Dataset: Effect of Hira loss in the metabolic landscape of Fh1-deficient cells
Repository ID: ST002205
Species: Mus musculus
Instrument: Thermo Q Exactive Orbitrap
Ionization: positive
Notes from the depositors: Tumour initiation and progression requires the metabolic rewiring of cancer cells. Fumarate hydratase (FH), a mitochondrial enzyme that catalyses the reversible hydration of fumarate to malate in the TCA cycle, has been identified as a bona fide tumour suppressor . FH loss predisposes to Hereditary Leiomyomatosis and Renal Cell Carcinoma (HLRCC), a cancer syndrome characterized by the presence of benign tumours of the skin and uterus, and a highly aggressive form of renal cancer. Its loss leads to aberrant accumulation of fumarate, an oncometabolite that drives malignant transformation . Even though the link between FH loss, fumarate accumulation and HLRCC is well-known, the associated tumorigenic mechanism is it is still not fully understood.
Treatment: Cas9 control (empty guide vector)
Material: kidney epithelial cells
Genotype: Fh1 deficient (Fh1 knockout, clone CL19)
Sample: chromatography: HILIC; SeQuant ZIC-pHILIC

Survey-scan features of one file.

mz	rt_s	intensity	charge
157.074	569	9.5e5	-
231.133	569	7.0e5	-
447.159	569	5.3e5	-
231.123	569	4.4e5	-
226.107	569	3.6e5	-
308.090	569	3.4e5	-
229.118	569	2.8e5	-
221.138	569	2.8e5	-
109.076	569	2.8e5	-
383.204	569	2.6e5	-
371.184	569	2.2e5	-
173.092	569	2.2e5	-
228.195	569	2.1e5	-
365.206	570	6.4e5	1
116.070	570	5.7e5	-
275.103	570	5.1e5	-
96.064	570	4.1e5	-
128.070	570	3.9e5	-
370.233	570	3.5e5	-
136.062	570	2.8e5	-
298.096	570	2.8e5	-
122.081	570	2.4e5	-
331.201	570	2.3e5	-
165.102	570	2.3e5	-
230.140	570	2.2e5	-
430.071	570	2.1e5	-
365.078	570	2.1e5	-
372.065	570	2.1e5	-
656.251	571	1.3e6	-
368.168	571	1.3e6	-
446.167	571	7.6e5	-
178.059	571	5.9e5	-
236.073	571	5.8e5	-
406.202	571	4.8e5	-
346.031	571	4.5e5	-
129.102	571	3.8e5	-
193.133	571	2.9e5	-
232.117	571	2.6e5	-
162.043	571	2.6e5	-
405.199	571	2.6e5	-
290.072	571	2.3e5	-
308.196	571	2.2e5	-
262.143	571	2.2e5	-
382.200	572	1.3e6	-
190.107	572	9.4e5	-
252.997	572	7.1e5	-
212.115	572	5.5e5	-
171.149	572	5.1e5	-
139.050	572	4.7e5	-
198.124	572	4.1e5	-
288.143	572	3.7e5	-
445.666	572	3.6e5	-
101.060	572	3.1e5	-
537.165	572	3.1e5	-
127.086	572	2.8e5	-
245.149	572	2.6e5	-
486.280	572	2.6e5	-
183.078	572	2.5e5	-
611.184	572	2.2e5	-
175.108	572	2.1e5	-
190.050	572	2.1e5	-
146.980	573	1.8e6	-
86.060	573	1.1e6	-
187.107	573	1.1e6	-
74.060	573	1.0e6	-
113.071	573	9.4e5	-
241.154	573	9.1e5	-
165.113	573	8.2e5	-
276.195	573	6.2e5	-
100.112	573	5.8e5	-
313.175	573	5.5e5	-
228.123	573	4.9e5	-
391.284	573	4.3e5	-
161.092	573	3.7e5	-
369.159	573	3.7e5	-
125.107	573	3.6e5	-
100.076	573	3.6e5	-
86.071	573	3.2e5	-
99.055	573	3.2e5	-
92.071	573	3.1e5	-
170.081	573	2.9e5	-
414.259	573	2.6e5	-
105.066	573	2.3e5	-
218.102	573	2.3e5	-
126.074	573	2.3e5	-
240.141	573	2.1e5	-
251.000	574	1.1e6	-
84.044	574	8.1e5	-
111.117	574	6.5e5	-
111.055	574	6.3e5	-
149.023	574	6.0e5	-
186.221	574	4.4e5	-
97.040	574	4.3e5	-
172.097	574	2.6e5	-
190.957	574	2.6e5	-
401.194	574	2.4e5	-
114.055	574	2.2e5	-
532.720	574	2.0e5	-
123.055	576	7.6e5	-
189.123	576	4.2e5	-
